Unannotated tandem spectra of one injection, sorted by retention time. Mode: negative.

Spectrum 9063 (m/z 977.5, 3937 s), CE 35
941.5,999;942.7,243

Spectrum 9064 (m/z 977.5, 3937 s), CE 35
833.2,51;941.6,999;942.6,545;943.6,316

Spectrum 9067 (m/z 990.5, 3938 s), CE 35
676.4,285;845.7,458;878.1,156;879.3,999;928.8,423;947.8,745

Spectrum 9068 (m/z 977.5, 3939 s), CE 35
941.5,999;942.6,651

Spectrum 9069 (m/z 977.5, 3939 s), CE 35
785.9,17;833.5,52;920.1,56;925.9,12;941.6,999;942.5,296;943.6,527

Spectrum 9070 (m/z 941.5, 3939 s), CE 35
525.5,328;526.4,461;527.5,257;615.4,256;616.5,607;617.4,234;734.5,463;735.5,229;796.5,326;797.6,238;880.6,786;881.6,459;924.5,999;925.5,803

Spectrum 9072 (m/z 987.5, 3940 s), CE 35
967.6,999

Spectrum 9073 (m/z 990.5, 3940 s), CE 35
578.8,559;633.6,466;716.4,228;878.4,999;879.7,424;928.6,188;971.5,164

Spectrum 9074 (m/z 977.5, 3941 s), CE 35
941.5,999;942.5,644

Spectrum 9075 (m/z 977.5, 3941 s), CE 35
653.5,153;739.6,67;797.2,49;815.7,83;833.6,600;941.4,366;942.5,999;943.5,180

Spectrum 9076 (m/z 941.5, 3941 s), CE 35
458.4,313;525.5,260;526.5,339;527.6,234;615.5,211;616.5,436;617.5,162;734.6,313;735.5,145;796.5,222;880.5,576;881.5,309;924.4,999;925.5,651

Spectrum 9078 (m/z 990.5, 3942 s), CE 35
540.5,205;586.2,180;591.6,128;594.6,323;619.8,487;715.6,169;724.6,134;756.5,77;878.6,999;972.8,361

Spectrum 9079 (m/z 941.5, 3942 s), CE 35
458.4,251;525.5,220;526.5,430;598.4,172;616.5,406;617.5,189;734.0,167;734.7,287;735.6,272;796.6,256;880.5,645;881.5,504;924.5,999;925.6,964

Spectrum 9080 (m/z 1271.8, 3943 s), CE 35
940.2,213;1224.8,999

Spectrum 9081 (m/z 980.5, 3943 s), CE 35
335.0,178;424.0,58;466.6,53;653.6,436;714.5,218;797.5,340;798.7,55;833.2,83;834.7,148;899.4,141;941.7,999;943.2,457;943.9,683

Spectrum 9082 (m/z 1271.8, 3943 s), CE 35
1112.6,999;1272.1,603

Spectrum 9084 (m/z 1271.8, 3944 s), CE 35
713.6,999

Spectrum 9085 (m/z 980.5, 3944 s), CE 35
720.6,227;785.2,213;834.6,999

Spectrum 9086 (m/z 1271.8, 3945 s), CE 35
1239.5,708;1253.8,999

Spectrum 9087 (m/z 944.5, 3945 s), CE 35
458.4,141;525.6,188;526.5,234;527.5,287;599.4,175;615.7,152;616.5,166;617.5,359;735.5,380;797.6,228;881.6,628;882.6,146;925.6,999;926.6,473

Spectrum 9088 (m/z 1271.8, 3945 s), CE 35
812.0,868;1025.6,465;1254.0,999

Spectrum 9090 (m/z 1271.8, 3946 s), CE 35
1251.8,999

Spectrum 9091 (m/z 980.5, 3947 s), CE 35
317.9,230;526.8,915;527.5,249;654.5,185;758.3,999;780.8,407;797.7,427;963.6,495

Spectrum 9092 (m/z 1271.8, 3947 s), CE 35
462.9,999

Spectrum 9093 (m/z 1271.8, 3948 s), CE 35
680.5,999

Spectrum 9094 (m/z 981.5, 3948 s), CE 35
496.3,220;507.6,175;527.5,639;549.1,242;599.4,251;613.7,227;641.5,999;672.6,198;685.5,975;773.2,514;835.6,394;919.5,424;943.8,193;963.6,993

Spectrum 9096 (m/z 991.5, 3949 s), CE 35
532.4,999;541.5,273;594.8,643;725.4,912;739.5,248;743.7,955;879.8,391

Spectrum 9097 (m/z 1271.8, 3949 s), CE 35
1043.8,660;1231.2,999;1231.8,325

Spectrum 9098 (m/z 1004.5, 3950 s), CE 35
883.3,999

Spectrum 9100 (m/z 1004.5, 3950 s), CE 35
546.9,630;941.4,999

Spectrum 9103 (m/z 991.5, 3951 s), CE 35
487.0,763;597.5,665;608.5,651;633.4,318;638.4,924;707.2,613;711.4,386;764.6,454;878.0,883;878.8,999;971.9,382

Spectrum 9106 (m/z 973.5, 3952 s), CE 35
765.7,139;923.1,999;939.6,157;954.7,277

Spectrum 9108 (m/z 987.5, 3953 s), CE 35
854.7,999

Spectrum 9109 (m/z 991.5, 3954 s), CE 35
550.3,271;594.2,498;622.4,456;633.0,464;709.6,655;742.5,238;743.5,225;768.6,230;784.6,233;816.4,230;879.6,899;946.3,999;963.1,435;972.0,346

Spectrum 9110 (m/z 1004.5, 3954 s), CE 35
923.6,999;960.0,500

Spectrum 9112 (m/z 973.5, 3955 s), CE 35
329.1,67;345.2,174;489.5,153;741.6,345;793.6,256;875.4,195;893.6,999;897.5,104;908.4,470;911.8,360;955.9,80

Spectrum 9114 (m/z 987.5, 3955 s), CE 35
722.6,206;822.9,553;876.4,535;917.1,552;968.5,999

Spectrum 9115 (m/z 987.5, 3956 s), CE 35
535.4,437;547.2,341;566.4,437;620.5,212;648.5,217;676.5,262;809.7,999;849.9,205;890.7,243;906.8,900;918.3,233;926.6,743;929.6,444;972.1,425

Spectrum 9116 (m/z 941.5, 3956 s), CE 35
409.3,38;437.5,101;457.4,303;525.4,283;597.4,206;615.6,325;633.7,27;733.5,445;751.6,209;777.5,96;795.6,216;879.5,639;923.0,41;923.7,999

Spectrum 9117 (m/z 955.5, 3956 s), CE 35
453.5,27;471.5,72;483.4,21;539.5,211;585.6,125;611.4,25;629.5,71;747.6,93;765.5,20;809.5,63;893.6,999;911.6,80;937.0,52;937.7,247

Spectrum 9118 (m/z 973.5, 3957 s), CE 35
343.3,123;613.4,221;707.7,142;717.7,257;731.2,256;893.6,999;910.7,687;911.4,195;913.2,657;955.8,699

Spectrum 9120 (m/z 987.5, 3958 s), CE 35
535.4,835;560.3,705;566.5,401;784.5,221;828.7,882;847.6,349;869.5,236;878.7,356;908.6,289;909.4,999;926.4,842;945.3,326;948.0,291;971.6,744

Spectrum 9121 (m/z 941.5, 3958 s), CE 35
425.6,51;437.3,105;455.3,86;457.5,431;525.5,443;553.5,84;597.6,151;615.5,513;733.5,492;751.6,119;777.7,43;795.5,101;879.5,648;923.5,999

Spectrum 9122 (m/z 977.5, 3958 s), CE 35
459.2,693;517.9,261;523.2,149;607.7,343;669.7,405;817.0,937;831.6,999;846.5,240;941.4,776;959.5,333;960.8,195

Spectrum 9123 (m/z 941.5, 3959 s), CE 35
457.5,305;525.5,509;526.5,217;597.3,177;615.5,520;616.5,386;733.4,512;734.6,330;795.3,116;796.5,143;879.5,607;880.4,470;923.5,999;924.5,628

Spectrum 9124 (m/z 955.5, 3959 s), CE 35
471.5,137;483.4,48;539.5,247;553.6,21;585.5,165;611.4,53;629.6,121;747.5,127;765.4,48;791.5,24;809.5,82;893.5,999;911.5,90;937.5,375

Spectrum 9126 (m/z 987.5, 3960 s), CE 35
535.6,241;805.3,221;850.1,533;876.2,368;878.5,494;886.0,242;908.6,424;909.7,999;914.7,473;925.1,221;926.6,711;930.3,276;970.9,204;987.5,789

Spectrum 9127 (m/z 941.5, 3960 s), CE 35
437.3,256;457.5,356;525.5,611;571.4,61;597.4,180;615.5,683;633.5,46;733.6,452;751.6,159;777.5,50;795.5,245;879.6,729;923.4,999;924.1,51

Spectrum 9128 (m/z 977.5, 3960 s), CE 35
407.5,48;461.5,130;471.4,137;565.7,78;589.5,189;590.3,53;607.9,62;715.7,36;831.7,54;845.1,37;907.4,35;931.6,138;941.6,999;959.5,76

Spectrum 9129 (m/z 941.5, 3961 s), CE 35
457.4,394;525.5,531;526.6,434;597.4,373;598.3,181;615.5,659;616.6,304;733.5,486;734.5,373;795.6,358;879.5,457;880.6,650;923.5,999;924.5,772

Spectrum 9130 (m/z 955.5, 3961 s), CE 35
453.4,28;471.5,81;483.2,33;539.5,230;585.5,131;611.3,28;629.6,80;747.5,121;765.6,19;809.6,42;840.5,21;893.5,999;911.6,111;937.4,426

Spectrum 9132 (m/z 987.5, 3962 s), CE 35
476.2,692;796.7,999;907.8,834;967.3,500;969.6,586

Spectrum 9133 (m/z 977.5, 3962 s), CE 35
459.5,89;461.3,444;471.2,105;535.5,155;545.6,336;590.6,133;831.6,106;832.7,219;909.2,109;917.7,200;931.5,150;941.6,999;959.4,227;960.7,101

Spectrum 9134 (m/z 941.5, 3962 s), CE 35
437.4,173;457.4,303;525.5,450;526.5,215;597.3,233;615.5,446;616.5,279;733.5,328;734.4,271;795.5,255;879.5,547;880.6,387;923.4,999;924.5,734

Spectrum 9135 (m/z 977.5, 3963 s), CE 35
360.2,106;460.6,166;524.5,226;652.6,155;831.5,169;832.6,198;910.8,381;915.4,98;932.6,196;933.7,152;941.6,218;942.5,999;959.7,154;960.6,350

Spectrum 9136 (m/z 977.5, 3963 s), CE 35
462.5,190;475.1,316;520.9,283;563.6,131;653.7,382;683.4,145;771.6,176;833.2,695;859.7,131;910.7,138;917.6,268;933.7,190;942.3,999;961.8,309

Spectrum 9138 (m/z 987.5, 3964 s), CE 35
583.3,204;741.8,999;817.7,324;890.9,539;966.6,218;967.3,551

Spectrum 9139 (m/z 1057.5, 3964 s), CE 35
623.6,999;837.4,508;895.7,198;911.7,643

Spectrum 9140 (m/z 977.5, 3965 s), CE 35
607.5,41;652.6,40;831.4,34;832.6,41;906.3,30;909.9,29;910.7,142;932.7,83;941.7,805;942.6,999;955.6,52;959.9,167;960.9,92;964.3,78

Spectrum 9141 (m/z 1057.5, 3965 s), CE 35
598.0,999;599.2,517;705.6,563;741.3,961;978.5,850;995.8,388

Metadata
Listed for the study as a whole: food metagenome, blank sample
Mass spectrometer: LTQ-FT (Thermo Fisher Scientific)
This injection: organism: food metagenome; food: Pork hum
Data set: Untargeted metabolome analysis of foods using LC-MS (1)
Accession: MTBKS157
